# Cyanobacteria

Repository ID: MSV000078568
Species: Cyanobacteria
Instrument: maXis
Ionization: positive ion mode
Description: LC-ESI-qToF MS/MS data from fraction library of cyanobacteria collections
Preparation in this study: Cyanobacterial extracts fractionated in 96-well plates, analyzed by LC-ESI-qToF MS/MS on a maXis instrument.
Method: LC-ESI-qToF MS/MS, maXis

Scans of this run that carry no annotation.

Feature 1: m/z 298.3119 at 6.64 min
102.085/2,109.096/2,132.113/2,135.113/2,137.052/2,151.137/2,173.159/2,184.885/2,186.157/2,188.175/2,195.168/2,195.187/2,196.851/2,199.780/2,201.181/3,222.136/2,228.230/15,228.280/2,229.233/3,239.235/5,240.241/2,257.152/2,257.245/33,258.251/5,264.021/2,275.255/6,283.269/2,298.308/100

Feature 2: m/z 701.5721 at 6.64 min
371.255/3,372.251/2,373.266/100,374.269/21,375.278/5,377.297/3,423.290/2,443.233/3,445.197/3,631.417/7,632.417/3,665.423/2,699.302/2,699.456/5

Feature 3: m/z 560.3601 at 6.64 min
230.046/2,253.102/3,268.075/3,301.210/100,301.314/2,302.211/32,303.212/7,439.340/4,440.317/3,516.310/2,557.351/4,558.354/7,558.409/2

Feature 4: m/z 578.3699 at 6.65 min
184.104/11,196.087/10,198.115/10,208.052/27,213.061/12,220.048/13,222.069/10,223.042/12,223.083/11,250.066/10,265.060/10,271.125/11,301.209/86,302.210/25,336.107/22,339.205/11,373.267/17,374.269/12,425.268/10,450.328/10,459.523/11,501.379/11,509.240/42,575.390/32,576.189/14,576.362/32,576.455/12,578.363/100

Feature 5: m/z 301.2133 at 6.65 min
72.953/3,102.092/3,123.114/3,134.067/3,135.078/3,135.115/3,154.162/5,167.144/2,211.122/2,239.173/2,240.226/2,242.196/2,257.243/12,258.250/19,271.263/3,298.309/5,298.369/3,299.119/4,299.313/26,301.210/100

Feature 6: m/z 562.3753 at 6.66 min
142.937/7,151.032/6,217.122/7,219.056/15,258.181/7,274.066/6,284.131/7,292.060/7,292.162/6,301.212/10,302.210/9,303.213/6,312.311/6,320.107/10,322.086/7,383.302/6,424.279/7,439.340/7,469.031/6,515.307/7,559.285/60,559.348/12,559.413/89,559.521/8,560.286/52,560.354/52,560.415/29,562.368/100

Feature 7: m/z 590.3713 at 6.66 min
138.074/8,212.030/13,220.055/19,222.069/10,230.039/16,231.101/9,236.052/27,240.153/9,262.067/10,264.086/12,265.174/8,280.085/14,293.077/13,297.187/9,319.229/9,346.122/8,348.101/12,350.115/18,519.344/10,521.313/10,542.328/10,572.359/11,587.376/18,587.416/33,588.321/9,588.402/14,588.484/9,590.369/100

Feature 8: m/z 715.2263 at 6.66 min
98.941/7,162.057/8,268.180/6,316.225/7,354.101/7,374.257/10,393.200/7,400.293/6,401.300/11,402.293/7,456.190/7,473.369/6,553.372/100,554.372/30,555.369/7,625.156/6,628.181/7,633.290/14,635.297/13,647.333/7,648.334/12,711.400/9,711.458/10,712.432/15,713.211/17,713.393/12,713.440/13,715.217/13

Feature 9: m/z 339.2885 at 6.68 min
57.065/3,104.071/3,129.090/3,135.112/2,139.115/2,140.124/3,140.947/3,181.154/2,247.174/3,255.240/4,258.277/3,270.280/3,293.241/2,301.209/6,304.312/4,321.314/2,324.329/2,336.241/3,337.198/6,337.253/4,337.309/3,339.285/100

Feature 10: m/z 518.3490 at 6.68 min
148.050/10,221.067/16,222.076/11,250.071/8,253.058/12,262.229/7,270.313/14,276.081/20,279.117/7,284.329/7,337.192/7,383.306/9,407.316/8,409.305/8,446.409/8,452.375/8,463.312/8,481.325/10,492.575/7,499.341/8,500.336/11,502.377/7,515.254/21,515.387/100,515.491/11,516.269/12,516.393/92,518.345/70

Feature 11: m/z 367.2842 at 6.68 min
109.103/4,119.084/4,146.100/3,221.090/3,252.112/4,263.194/4,283.209/4,301.209/23,302.202/3,314.101/4,364.248/3,364.978/4,365.108/3,365.160/3,367.280/100

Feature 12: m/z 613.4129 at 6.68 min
135.083/8,165.048/10,170.974/7,174.132/8,197.231/8,225.137/8,233.168/8,252.734/8,256.090/10,263.120/8,276.093/8,286.302/9,298.778/13,301.210/16,313.265/8,336.297/8,368.294/7,373.122/8,385.116/7,394.370/8,412.365/7,483.198/10,610.408/8,610.485/7,611.327/10,611.374/9,611.420/17,613.404/100

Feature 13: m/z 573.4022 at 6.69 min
151.112/9,161.096/8,210.117/7,226.950/7,229.123/11,230.037/14,280.076/11,298.266/7,305.125/9,369.211/7,373.263/9,395.271/7,411.288/9,437.189/11,441.230/11,459.425/7,467.347/7,503.042/7,507.340/9,511.262/7,519.445/8,524.338/16,557.750/9,570.350/11,570.847/15,571.270/14,571.362/21,573.395/100

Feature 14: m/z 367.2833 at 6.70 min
142.942/3,149.137/3,155.172/2,163.915/2,190.228/2,193.086/2,213.091/2,220.884/3,226.944/2,278.032/3,291.193/3,301.209/19,302.208/4,304.274/2,306.284/2,314.337/2,319.226/2,324.321/2,351.328/2,364.241/2,364.408/2,365.093/2,365.126/1,365.156/2,365.206/2,365.258/3,367.281/100

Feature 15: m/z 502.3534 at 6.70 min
146.117/9,184.899/10,191.078/10,192.058/11,193.078/12,208.060/8,260.091/18,287.230/11,301.157/8,344.289/17,346.306/12,365.176/9,365.207/8,376.201/9,392.318/8,414.316/9,420.305/8,429.260/8,433.303/9,437.243/8,461.186/8,463.265/8,482.320/8,499.366/21,499.576/9,500.376/23,500.516/12,502.349/100

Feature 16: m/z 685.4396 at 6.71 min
123.083/9,138.100/9,190.083/8,243.950/10,257.095/9,259.103/9,274.142/8,283.149/9,313.273/9,374.081/10,408.205/9,429.207/11,435.256/9,474.371/8,495.323/10,518.335/10,565.213/9,583.154/9,596.387/9,603.428/8,614.431/17,640.431/9,648.938/12,655.949/11,682.969/9,683.300/10,683.439/28,685.432/100

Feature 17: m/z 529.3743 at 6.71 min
198.089/8,219.053/6,231.044/6,235.094/6,275.201/10,312.984/8,313.272/6,316.289/6,319.226/7,326.738/6,413.280/6,433.294/6,447.285/6,462.306/8,468.201/7,473.318/6,485.371/7,486.310/6,486.362/9,490.348/7,491.274/6,496.143/6,500.212/7,514.197/6,526.325/6,526.341/6,527.347/8,529.371/100

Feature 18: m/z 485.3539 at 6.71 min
84.016/61,124.910/36,126.895/35,152.073/38,153.049/39,161.139/37,165.071/34,294.938/38,313.269/40,322.312/41,323.336/35,337.339/34,361.220/33,405.335/42,408.282/39,424.289/48,429.167/36,440.132/36,450.295/35,465.856/34,471.341/41,482.311/100,482.540/42,482.801/47,483.248/34,483.318/57,483.355/50,483.816/48

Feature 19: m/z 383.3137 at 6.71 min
140.070/9,157.089/10,173.117/7,209.890/7,229.853/7,257.060/8,261.077/6,312.080/6,320.048/7,321.265/7,325.157/6,381.175/5,381.223/6,381.303/10,381.687/6,383.311/100

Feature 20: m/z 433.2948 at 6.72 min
109.099/4,124.116/3,130.997/3,158.961/5,190.080/3,197.108/3,205.098/4,223.116/4,226.947/16,254.135/3,331.257/3,354.285/3,360.161/5,385.300/3,393.283/4,395.062/4,395.236/3,397.260/3,400.289/4,412.369/6,413.372/4,418.347/4,430.369/4,431.178/6,431.317/4,431.371/5,431.787/5,433.291/100

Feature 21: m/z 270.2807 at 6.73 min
157.096/6,175.118/5,216.835/5,241.846/5,253.257/5,254.164/6,270.277/100

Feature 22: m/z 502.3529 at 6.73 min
142.081/6,146.051/9,162.039/6,205.067/6,208.059/7,226.950/6,246.071/6,311.282/6,318.870/6,341.199/6,344.294/6,362.924/12,365.153/10,368.412/6,405.266/6,406.252/6,425.310/6,437.222/10,457.303/8,461.351/5,465.276/6,484.332/6,499.354/19,500.287/6,500.361/22,500.443/6,500.517/6,502.348/100

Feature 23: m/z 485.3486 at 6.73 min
162.049/43,174.132/46,232.058/45,246.118/49,268.294/54,322.318/45,324.317/57,333.831/45,344.216/45,347.247/100,349.179/44,396.237/43,419.296/34,427.177/84,429.185/50,439.272/51,441.233/71,442.253/49,445.346/43,457.342/50,478.571/45,482.400/73,482.525/45,482.801/60,483.247/37,483.311/99,483.364/49

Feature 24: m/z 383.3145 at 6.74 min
155.085/3,221.926/3,245.909/4,301.236/3,313.290/3,319.009/3,322.277/3,323.178/3,324.166/4,324.326/3,326.342/3,330.334/5,335.856/3,358.750/4,380.428/2,381.203/2,381.295/8,383.310/100

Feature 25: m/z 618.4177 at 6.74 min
151.111/12,152.117/10,156.038/10,231.167/9,243.098/12,270.270/9,283.109/9,291.213/13,293.209/10,294.218/12,333.062/10,398.292/12,487.473/14,493.340/10,564.261/10,571.713/15,578.290/9,584.370/13,585.867/10,597.399/14,615.395/28,615.430/19,615.569/9,615.939/9,616.378/12,616.437/17,616.485/13,618.410/100

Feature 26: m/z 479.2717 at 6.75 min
109.065/5,120.986/6,125.132/5,140.067/6,158.986/6,163.149/5,163.172/8,165.053/6,166.008/6,167.041/6,209.002/6,226.947/5,240.965/5,242.286/7,278.257/6,395.228/6,401.318/5,411.303/6,435.385/5,439.270/6,441.233/13,446.271/6,475.807/10,476.316/10,476.793/7,477.315/21,477.361/21,479.266/100

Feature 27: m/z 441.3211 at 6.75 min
95.086/6,120.083/6,139.041/14,193.122/5,215.105/7,230.010/5,239.170/6,242.116/5,251.199/7,277.212/5,315.160/5,322.313/5,332.298/5,361.224/5,361.322/5,372.260/8,372.396/5,373.150/7,373.265/6,404.078/5,423.166/5,425.278/6,438.306/7,438.349/5,439.315/16,439.485/6,439.782/6,441.316/100

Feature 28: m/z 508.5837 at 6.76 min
135.111/6,170.090/8,199.092/6,225.197/6,254.062/6,268.236/7,270.307/6,284.333/7,296.273/7,305.129/6,352.138/7,361.265/7,371.252/11,372.262/7,373.267/9,395.319/6,395.735/8,438.274/7,441.240/20,441.315/7,442.241/11,442.357/6,474.293/9,477.280/8,504.794/7,505.210/6,505.338/7,508.580/100

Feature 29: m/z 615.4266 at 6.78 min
153.052/7,157.087/7,221.186/7,226.945/9,228.086/8,284.172/7,287.038/9,319.152/8,327.145/9,355.160/8,356.222/9,482.360/11,500.066/9,507.715/8,521.218/10,521.345/8,533.380/7,549.398/7,565.943/9,568.375/7,573.268/7,578.886/10,601.417/9,612.418/15,612.918/9,613.405/18,613.505/8,615.423/100

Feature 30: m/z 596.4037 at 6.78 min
226.953/5,238.055/6,256.212/6,281.231/7,291.836/6,293.699/5,315.225/12,316.243/6,321.204/6,327.127/6,329.128/6,373.276/8,375.230/6,413.224/6,461.358/6,482.155/8,520.378/7,542.492/7,546.240/6,561.373/6,562.362/6,563.351/6,575.391/5,593.389/13,594.345/6,594.397/5,594.658/11,596.398/100
